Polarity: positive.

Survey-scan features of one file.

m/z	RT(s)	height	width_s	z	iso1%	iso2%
193.116	429	9.5e3	4	2	22	-
204.626	429	9.4e3	4	2	24	-
497.172	429	6.6e3	3	-	-	-
481.202	429	5.9e3	3	1	29	-
513.145	429	5.1e3	4	1	49	54
535.396	429	4.7e3	4	2	57	-
495.809	429	4.3e3	3	-	-	-
290.654	429	4.0e3	3	-	-	-
428.335	430	3.7e3	21	1	31	-
379.283	430	2.1e4	3	-	-	-
209.120	430	7.7e3	3	2	20	-
373.254	430	3.8e3	2	2	39	-
229.139	431	3.9e3	4	-	-	-
217.107	432	4.3e3	3	-	-	-
343.287	432	8.3e3	22	-	-	-
359.150	433	8.5e3	3	-	-	-
285.221	433	7.2e3	3	-	-	-
325.200	433	4.4e3	3	1	37	32
282.635	433	4.7e3	3	-	-	-
751.393	433	1.0e4	3	1	38	15
484.250	433	5.6e3	3	-	-	-
300.289	433	4.4e3	3	-	-	-
798.538	433	4.0e3	4	1	40	-
294.315	433	2.2e4	3	1	19	-
461.233	433	1.6e4	3	1	20	-
429.780	433	1.3e4	3	2	48	-
377.265	433	1.1e4	3	-	-	-
485.303	433	9.9e3	3	2	57	-
445.268	433	9.3e3	3	1	18	-
548.294	433	7.9e3	11	1	26	-
189.130	433	6.1e3	3	2	31	-
416.773	433	5.8e3	3	2	36	-
448.316	433	5.6e3	3	-	-	-
374.257	433	4.9e3	2	2	52	-
253.652	433	4.8e3	2	-	-	-
206.106	433	4.6e3	3	2	26	-
355.284	434	2.1e4	3	1	26	-
245.227	434	1.7e4	3	1	18	-
439.236	434	1.7e4	3	1	24	-
522.248	434	9.7e3	3	1	28	46
466.832	434	9.3e3	2	1	20	-
312.326	434	6.4e3	3	1	22	-
388.394	434	5.6e3	3	1	36	-
423.258	434	5.0e3	3	1	27	-
534.304	434	4.5e3	3	-	-	-
392.290	434	4.4e3	4	-	-	-
341.304	434	6.4e3	13	-	-	-
282.638	434	4.3e3	3	-	-	-
273.663	434	3.7e3	4	-	-	-
530.359	434	9.9e3	4	1	26	-
441.779	435	1.0e4	3	2	49	-
386.258	435	7.5e3	3	2	53	-
733.402	435	5.3e3	3	1	46	-
463.238	435	2.2e4	3	1	26	9
361.271	435	1.2e4	2	1	28	-
343.195	435	1.1e4	2	1	19	-
269.227	435	8.3e3	3	1	21	-
398.259	435	6.7e3	2	2	78	-
373.255	435	3.9e3	3	2	46	-
104.107	435	2.1e4	4	1	6	-
201.131	435	6.5e3	3	2	32	-
299.256	435	6.0e3	4	-	-	-
417.232	435	5.1e3	3	1	26	-
480.226	435	4.5e3	3	-	-	-
447.263	435	4.1e3	4	-	-	-
437.195	435	4.0e3	30	-	-	-
274.673	436	1.1e4	4	2	31	-
485.112	436	1.6e4	3	1	42	25
282.277	436	5.6e3	2	-	-	-
445.122	436	5.3e3	3	1	46	-
197.172	437	1.4e4	2	-	-	-
372.269	437	3.8e3	3	-	-	-
317.179	437	1.3e4	3	1	17	-
142.978	437	6.9e3	3	-	-	-
217.104	437	4.7e3	11	-	-	-
478.328	438	8.2e3	29	-	-	-
125.083	438	6.7e3	9	-	-	-
217.107	438	4.6e3	5	-	-	-
751.412	438	8.2e3	2	-	-	-
229.139	438	4.0e3	6	-	-	-
514.327	439	2.4e4	3	-	-	-
492.572	439	4.3e3	2	-	-	-
515.337	439	5.3e3	4	1	37	-
246.228	439	1.7e4	3	-	-	-
442.786	439	6.9e3	3	-	-	-
423.259	440	2.1e4	3	1	30	17
189.131	440	1.8e4	4	2	39	-
456.225	440	1.7e4	3	1	17	-
206.106	440	1.6e4	3	2	26	-
411.203	440	1.3e4	3	1	26	-
383.245	440	1.1e4	3	2	49	-
548.403	440	9.0e3	4	2	60	-
534.389	440	8.4e3	5	1	27	-
207.103	440	6.4e3	3	2	31	-
360.222	440	6.3e3	3	-	-	-
507.220	440	6.2e3	4	-	-	-
523.190	440	5.6e3	3	-	-	-
281.247	440	5.3e3	4	-	-	-
461.215	440	5.1e3	4	-	-	-
303.660	440	4.7e3	4	2	43	-
